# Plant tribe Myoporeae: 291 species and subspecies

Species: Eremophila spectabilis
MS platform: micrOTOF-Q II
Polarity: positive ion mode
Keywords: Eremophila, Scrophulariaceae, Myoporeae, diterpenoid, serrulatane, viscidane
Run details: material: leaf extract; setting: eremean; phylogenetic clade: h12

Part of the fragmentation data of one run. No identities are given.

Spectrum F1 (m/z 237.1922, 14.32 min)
strong (>30%): 145.101 135.117 123.078 121.101 111.080 109.101 107.085 97.064 95.086 93.069 81.069 69.069
medium (5-30%): 91.054 83.085

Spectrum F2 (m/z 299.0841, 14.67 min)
strong (>30%): 284.066 256.069 255.202 227.199 204.176 145.108 121.104 81.068
medium (5-30%): 289.076 197.139

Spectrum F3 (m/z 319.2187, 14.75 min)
strong (>30%): 223.148 209.131 189.164 159.118 119.085 81.068
medium (5-30%): 265.194 210.137 145.101 139.076 121.103 107.084 105.070 95.086

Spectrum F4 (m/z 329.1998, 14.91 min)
strong (>30%): 239.144 201.126 199.113
medium (5-30%): 313.189 277.158 241.152 237.128 225.123 189.092 185.099 173.096 171.079 95.088 85.065

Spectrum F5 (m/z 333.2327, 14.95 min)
strong (>30%): 265.195 223.147 209.131 189.163 159.116 121.099 81.069
medium (5-30%): 283.203 145.099 139.076 133.100 119.085 105.068 95.085

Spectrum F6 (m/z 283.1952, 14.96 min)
strong (>30%): 223.146 209.131
medium (5-30%): 265.199 227.131 225.161 224.149 213.167 210.138 195.116 194.106 183.111 171.117 170.102 169.105

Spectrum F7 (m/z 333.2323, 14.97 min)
strong (>30%): 265.194 223.148 209.133 189.164 159.116 139.074 81.069
medium (5-30%): 283.203 227.179 213.160 145.098 121.101 119.086 105.071

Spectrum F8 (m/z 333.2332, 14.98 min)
strong (>30%): 265.196 223.148 209.132 189.163 159.117 139.075 119.086 81.069
medium (5-30%): 283.205 225.164 195.117 145.101 133.101 121.100

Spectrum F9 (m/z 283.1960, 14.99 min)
strong (>30%): 223.147 210.139 209.131 195.117
medium (5-30%): 265.196 225.163 224.152 213.164 211.147 194.109 179.087 171.116 169.099 157.100

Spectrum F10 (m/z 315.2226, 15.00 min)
strong (>30%): 227.180 225.165 223.148 209.134 159.117 145.102 121.101
medium (5-30%): 283.203 173.133 171.118 157.102 147.115 119.085 95.085

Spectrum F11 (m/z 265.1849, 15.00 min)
strong (>30%): 223.148 209.131 195.115
medium (5-30%): 224.154 221.134 211.140 210.143 208.133 196.118 194.105 187.073 183.122 180.094 179.089

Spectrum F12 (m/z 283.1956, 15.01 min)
strong (>30%): 223.147 209.131
medium (5-30%): 265.195 225.163 224.150 213.166 211.148 210.138 197.133 195.117 194.109 183.119 169.101 157.101

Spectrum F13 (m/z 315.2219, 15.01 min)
strong (>30%): 227.180 225.163 223.149 209.132 173.132 171.116 159.117 147.116 145.100 121.101 119.085 93.068
medium (5-30%): 213.163 185.136

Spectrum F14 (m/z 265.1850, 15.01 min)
strong (>30%): 223.148 210.138 209.132 195.117
medium (5-30%): 224.156 211.149 194.113 193.137 193.096 181.097 179.082 169.131 155.083 83.046

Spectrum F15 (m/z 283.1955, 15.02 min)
strong (>30%): 223.147 210.137 209.131
medium (5-30%): 265.194 225.165 224.149 213.161 211.146 195.115 194.108 183.117 179.085 169.100 157.100

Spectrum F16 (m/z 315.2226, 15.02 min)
strong (>30%): 228.181 227.179 225.165 223.149 213.164 209.132 171.116 159.117 145.101 121.103 119.085
medium (5-30%): 283.207 173.133 133.100

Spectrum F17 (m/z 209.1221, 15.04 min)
strong (>30%): 194.108 179.087
medium (5-30%): 195.110 193.098 180.091 169.099 165.068

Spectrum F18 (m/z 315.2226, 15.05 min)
strong (>30%): 227.178 225.162 223.147 213.160 209.132 159.116 145.101 133.102 121.102 119.086 107.084 105.071 93.070
medium (5-30%): 171.116

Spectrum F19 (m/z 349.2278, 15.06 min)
strong (>30%): 299.199 281.190 271.205 253.195 225.131 187.147 175.110 161.132 147.116 139.075 135.081 119.085 109.100 95.085

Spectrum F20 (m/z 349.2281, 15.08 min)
strong (>30%): 299.201 281.189 271.206 253.194 225.157 225.130 187.148 175.112 161.133 139.074 135.080 121.101 119.085 107.085

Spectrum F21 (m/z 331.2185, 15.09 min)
strong (>30%): 265.197 223.147 209.131 189.162 159.117 139.074
medium (5-30%): 283.206 187.147 133.101 121.100 119.086 105.069 95.084 81.069

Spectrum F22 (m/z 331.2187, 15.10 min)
strong (>30%): 265.198 227.180 223.145 209.132 189.163 187.147 159.116 145.100 139.076 121.100 119.084 81.069
medium (5-30%): 283.207 133.102

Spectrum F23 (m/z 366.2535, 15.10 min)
strong (>30%): 299.201 289.221 281.196 271.204 205.156 187.150 175.112 161.130 147.116
medium (5-30%): 317.214 253.193 225.159 223.145 139.079

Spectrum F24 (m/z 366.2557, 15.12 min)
strong (>30%): 317.208 299.199 289.217 281.188 271.204 205.157 203.144 187.148 175.112 161.132 139.074
medium (5-30%): 253.194 159.117 147.118

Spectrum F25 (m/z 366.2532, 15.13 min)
strong (>30%): 317.212 299.200 281.191 271.205 203.141 187.146 175.112 161.131 147.117 139.076 129.056
medium (5-30%): 300.198 255.173 205.162

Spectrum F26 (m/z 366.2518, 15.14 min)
strong (>30%): 299.200 281.186 271.208 203.142 187.148 161.131 147.116 139.074
medium (5-30%): 317.208 253.197 225.124 175.111 159.117 121.100

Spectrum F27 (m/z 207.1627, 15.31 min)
strong (>30%): 123.080 119.083 109.101 93.069 81.070
medium (5-30%): 135.116 133.102 123.116 109.064 107.084 105.073 95.086 91.053 69.071

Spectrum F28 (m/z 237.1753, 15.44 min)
strong (>30%): 123.079 121.102 111.079 109.101 107.089 95.085 93.070 67.054
medium (5-30%): 137.095 135.117 133.101 97.065 81.071 69.070

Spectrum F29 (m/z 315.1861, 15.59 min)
strong (>30%): 239.141 227.145 173.095
medium (5-30%): 299.186 279.174 269.195 241.162 240.152 228.149 213.127 211.141 199.110 185.097 157.100

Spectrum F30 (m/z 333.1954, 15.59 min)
strong (>30%): 287.197 273.184 269.190 255.171 241.153 239.142 199.145 173.095 149.096 139.077 121.102 119.085 107.085 93.070

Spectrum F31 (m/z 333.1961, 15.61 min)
strong (>30%): 287.203 273.185 269.188 241.157 239.137 199.147 173.096 149.093 145.099 139.074 121.101 121.063 107.086 93.070

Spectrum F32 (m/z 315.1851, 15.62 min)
strong (>30%): 269.192 241.161 239.143 227.142
medium (5-30%): 297.178 279.173 271.169 225.124 213.128 199.113 185.094 173.100 157.107 145.098

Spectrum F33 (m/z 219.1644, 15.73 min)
strong (>30%): 204.151 189.127 135.079 119.085 111.080 97.065
medium (5-30%): 147.115 133.099 121.100 109.099 105.071 95.088 93.071 81.069

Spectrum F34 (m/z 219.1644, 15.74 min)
strong (>30%): 204.149 189.127 135.079 111.079
medium (5-30%): 205.154 163.111 147.118 121.100 119.088 109.101 107.086 105.071 97.065 93.070

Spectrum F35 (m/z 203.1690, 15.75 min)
strong (>30%): 133.099 119.085 109.100 107.087 105.069 95.085 93.070 91.054 81.069 67.055
medium (5-30%): 147.116 123.117 121.102 69.070

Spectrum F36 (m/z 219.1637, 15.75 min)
strong (>30%): 204.152 189.127 135.080 111.080
medium (5-30%): 205.151 163.112 161.099 147.117 137.095 119.085 109.101 105.070 97.065 81.069

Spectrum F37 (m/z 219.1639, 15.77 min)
strong (>30%): 204.151 189.127 111.081
medium (5-30%): 205.154 163.112 149.095 147.117 135.081 119.085 109.102 105.069 97.065 95.084 93.069

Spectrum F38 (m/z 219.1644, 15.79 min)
strong (>30%): 204.150 189.127 111.080
medium (5-30%): 205.156 190.130 163.112 161.097 149.096 135.081 121.100 109.101 105.071 97.065 93.071

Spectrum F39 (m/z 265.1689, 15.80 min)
strong (>30%): 163.111 135.116 121.101 107.084 95.086
medium (5-30%): 219.174 145.100 123.081 122.105 119.085 111.078 109.100 93.072 81.070

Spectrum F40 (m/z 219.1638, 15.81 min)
strong (>30%): 204.150 189.127 111.080
medium (5-30%): 190.132 163.115 147.115 135.116 135.080 109.100 107.083 105.069 97.064 93.072 81.071

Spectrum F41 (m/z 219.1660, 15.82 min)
strong (>30%): 204.150 189.127 111.081
medium (5-30%): 205.156 163.111 137.095 135.114 135.082 121.101 119.087 109.103 107.086 105.069 97.065

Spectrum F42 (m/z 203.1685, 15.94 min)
strong (>30%): 147.116 119.087 105.070 95.087 91.055
medium (5-30%): 145.101 133.100 109.101 107.086 93.070 81.069 79.054 69.068 67.052

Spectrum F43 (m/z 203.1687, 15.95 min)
strong (>30%): 147.117 133.101 119.086 105.069 95.084 91.054
medium (5-30%): 161.133 145.102 109.101 107.084 93.069 81.068 79.054 67.053

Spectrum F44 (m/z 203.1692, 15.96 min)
strong (>30%): 147.116 133.101 119.087 105.070 95.086 91.054 81.069
medium (5-30%): 145.100 121.102 109.099 107.086 93.070 79.054 67.055

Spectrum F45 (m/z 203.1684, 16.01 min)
strong (>30%): 147.117 133.102 119.085 105.070 95.085 91.054
medium (5-30%): 161.135 121.100 109.101 107.085 93.070 81.070 79.053 67.057

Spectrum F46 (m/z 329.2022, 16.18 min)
strong (>30%): 269.186 241.156 239.143 227.143
medium (5-30%): 298.184 297.187 242.162 240.144 228.144 225.131 213.126 211.145 185.096 69.070

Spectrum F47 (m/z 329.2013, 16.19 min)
strong (>30%): 297.185 269.190 241.155 239.143 227.142
medium (5-30%): 279.172 270.190 242.165 240.147 228.141 225.125 213.128 185.096 173.093

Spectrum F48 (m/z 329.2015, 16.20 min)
strong (>30%): 297.185 269.188 241.158 239.142 227.144 225.127
medium (5-30%): 298.182 279.183 270.194 242.162 240.146 226.132 213.125 185.099

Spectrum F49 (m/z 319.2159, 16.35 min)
strong (>30%): 223.150 209.131 189.163 159.117 139.076 119.083
medium (5-30%): 227.179 210.140 145.103 133.101 121.101 107.086 105.067 81.071

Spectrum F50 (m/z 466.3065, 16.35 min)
strong (>30%): 301.219 283.209 265.195 209.134 189.163 159.115
medium (5-30%): 302.226 284.210 223.149 157.084 147.113 145.099 139.074 119.086

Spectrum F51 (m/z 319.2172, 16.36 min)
strong (>30%): 223.148 210.137 209.130 189.163 159.115 139.075 81.069
medium (5-30%): 265.198 227.179 195.115 190.166 121.100 119.086 105.070

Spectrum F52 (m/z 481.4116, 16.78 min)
strong (>30%): 205.193
medium (5-30%): 363.230 231.122 224.205 223.205 219.170 206.198 150.134 149.131 135.118 124.122 123.115 109.100 95.087

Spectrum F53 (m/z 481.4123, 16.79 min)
strong (>30%): 205.193
medium (5-30%): 223.210 206.200 149.133 135.120 123.116
weak (<5%): 95.084

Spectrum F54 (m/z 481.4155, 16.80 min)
strong (>30%): 205.194
medium (5-30%): 223.204 206.197 149.132 135.119 123.116 109.100

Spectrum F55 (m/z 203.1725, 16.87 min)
strong (>30%): 135.117 123.116 107.085 95.086 93.069 81.069 79.054
medium (5-30%): 149.132 121.101 109.101 105.071 91.055 69.069 67.054

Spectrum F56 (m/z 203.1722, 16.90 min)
strong (>30%): 135.116 123.115 107.087 95.087 93.069 81.069 79.053
medium (5-30%): 149.132 119.085 109.101 105.071 91.054 69.069 67.053

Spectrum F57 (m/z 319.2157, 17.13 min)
strong (>30%): 265.193 223.148 209.131 189.162 159.116 139.076 121.101 119.085 81.069
medium (5-30%): 227.184 213.161 210.136 190.168 145.100

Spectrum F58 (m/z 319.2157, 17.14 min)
strong (>30%): 265.196 223.149 209.132 189.163 159.115 139.075 121.099 119.083 81.067
medium (5-30%): 227.180 210.138 195.116 190.165 133.100

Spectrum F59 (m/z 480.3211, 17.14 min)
strong (>30%): 301.218 283.203 265.191 209.130 189.163 159.117
medium (5-30%): 302.214 284.212 266.201 223.148 211.145 195.115 190.169 139.083

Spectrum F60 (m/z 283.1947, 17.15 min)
strong (>30%): 223.149 209.132 195.117
medium (5-30%): 265.188 226.163 225.165 224.146 213.153 210.136 199.149 194.106 181.098 179.082 169.099

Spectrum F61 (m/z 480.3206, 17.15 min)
strong (>30%): 301.215 283.205 265.195 209.131 189.164 159.115
medium (5-30%): 302.217 266.205 223.144 190.169 163.148 157.080 139.076 121.100

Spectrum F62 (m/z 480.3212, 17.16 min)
strong (>30%): 301.213 283.205 265.195 209.131 189.162 159.117
medium (5-30%): 266.194 223.153 210.141 157.120 145.096 139.073 121.101 81.069

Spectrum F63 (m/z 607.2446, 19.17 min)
strong (>30%): 549.283 548.221 547.228 351.210 317.204 315.166

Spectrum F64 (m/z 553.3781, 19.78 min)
strong (>30%): 217.157
medium (5-30%): 301.213 284.208 283.199 265.195 235.166 223.145 218.162 209.132 203.178 189.162 159.107 121.098 109.101

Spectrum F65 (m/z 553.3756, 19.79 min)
strong (>30%): 217.157
medium (5-30%): 302.229 301.220 284.200 283.203 265.193 235.209 218.163 209.135 207.170 189.161 175.103 161.091 159.118

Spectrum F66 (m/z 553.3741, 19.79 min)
strong (>30%): 283.207 217.159
medium (5-30%): 302.224 301.218 284.205 265.247 265.191 235.167 218.159 209.132 199.147 189.162 161.102 159.119

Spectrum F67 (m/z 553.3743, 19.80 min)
strong (>30%): 217.157
medium (5-30%): 301.212 284.257 284.212 283.204 267.193 265.192 219.168 218.162 209.133 189.159 159.119 157.091 139.080

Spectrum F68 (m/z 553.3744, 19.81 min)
strong (>30%): 301.210 217.158
medium (5-30%): 284.197 283.209 265.191 235.169 223.141 218.158 209.130 207.176 190.162 189.166 161.101 159.117

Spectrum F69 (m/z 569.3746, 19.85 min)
strong (>30%): 317.206 299.200 217.160
medium (5-30%): 318.214 300.213 289.244 289.210 281.187 271.208 218.161 191.156 187.163 161.094 95.083

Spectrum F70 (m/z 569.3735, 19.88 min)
strong (>30%): 317.209 299.203 217.156
medium (5-30%): 335.219 318.211 300.204 271.214 218.162 205.163 175.129 161.122 161.094
weak (<5%): 281.194

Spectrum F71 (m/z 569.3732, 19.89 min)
strong (>30%): 317.215 299.198 217.157
medium (5-30%): 335.223 318.212 300.199 289.214 281.188 271.205 235.167 218.163 161.133 161.102 107.083

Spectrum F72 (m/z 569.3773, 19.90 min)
strong (>30%): 317.209 299.197 217.157
medium (5-30%): 335.217 318.214 300.211 271.234 271.202 218.162 205.161 173.149 161.128 153.089 139.071

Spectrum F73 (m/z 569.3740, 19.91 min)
strong (>30%): 317.210 299.202 217.159
medium (5-30%): 335.220 300.201 281.195 271.203 245.175 218.164
weak (<5%): 318.213 315.199 283.223 219.177 205.200

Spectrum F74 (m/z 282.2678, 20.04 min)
strong (>30%): 121.100 100.076 97.100 95.087 86.058 83.086 71.085 69.069
medium (5-30%): 135.116 114.091 111.078 97.065 85.102 81.068

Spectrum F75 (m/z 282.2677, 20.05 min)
strong (>30%): 111.079 97.101 95.085 83.085 69.069
medium (5-30%): 135.115 114.096 111.115 107.084 100.077 93.070 85.100 81.070 71.083

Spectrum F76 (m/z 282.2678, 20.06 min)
strong (>30%): 114.092 100.075 97.101 97.066 95.085 83.084 81.068 71.084 69.070
medium (5-30%): 121.101 111.077 107.084 86.062 67.054

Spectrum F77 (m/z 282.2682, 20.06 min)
strong (>30%): 100.073 97.101 95.084 83.084 81.069 71.085 69.069
medium (5-30%): 111.115 107.085 97.066 93.069 86.058 79.052 67.054

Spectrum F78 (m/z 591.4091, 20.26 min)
strong (>30%): 412.358 411.361
medium (5-30%): 429.369 413.367 221.184 204.173 145.058 79.050

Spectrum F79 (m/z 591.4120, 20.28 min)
strong (>30%): 411.358
medium (5-30%): 429.364 412.362 335.215 221.188 203.179

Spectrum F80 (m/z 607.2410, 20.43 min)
strong (>30%): 607.247
medium (5-30%): 548.258 414.170 333.202 316.959

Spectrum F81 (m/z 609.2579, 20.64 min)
strong (>30%): 591.251 177.182

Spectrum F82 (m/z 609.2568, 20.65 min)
strong (>30%): 609.264
medium (5-30%): 592.259 591.361 591.259
weak (<5%): 593.294 423.395

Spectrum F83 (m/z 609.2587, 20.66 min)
strong (>30%): 592.271 591.267 316.194
medium (5-30%): 587.913 229.152

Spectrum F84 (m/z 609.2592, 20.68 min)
strong (>30%): 609.267
medium (5-30%): 592.265 591.258
weak (<5%): 593.263 592.371 531.238 513.218 509.220 334.187 266.222 241.212

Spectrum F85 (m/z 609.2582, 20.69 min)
strong (>30%): 609.263
medium (5-30%): 591.258
weak (<5%): 593.262 592.266 559.244 531.221 352.257 292.156

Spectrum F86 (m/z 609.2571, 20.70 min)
strong (>30%): 609.262
medium (5-30%): 592.274 591.252
weak (<5%): 551.251 476.202 359.254 121.095

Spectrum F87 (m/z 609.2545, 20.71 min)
strong (>30%): 592.261 591.255
medium (5-30%): 592.342

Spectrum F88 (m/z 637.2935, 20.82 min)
strong (>30%): 582.276 582.233 581.236
medium (5-30%): 525.163 393.096

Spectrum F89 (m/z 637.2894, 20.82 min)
strong (>30%): 582.244 581.240
medium (5-30%): 583.239 581.376 525.276 525.171 393.084 369.341
weak (<5%): 620.790 316.706

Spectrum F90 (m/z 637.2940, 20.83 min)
strong (>30%): 637.302 581.238
medium (5-30%): 582.309 582.239 581.357 526.189 525.163 393.084 107.081
weak (<5%): 583.276

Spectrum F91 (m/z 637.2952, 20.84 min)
strong (>30%): 581.233
medium (5-30%): 582.237 525.180 393.077
weak (<5%): 583.252 233.177 215.163
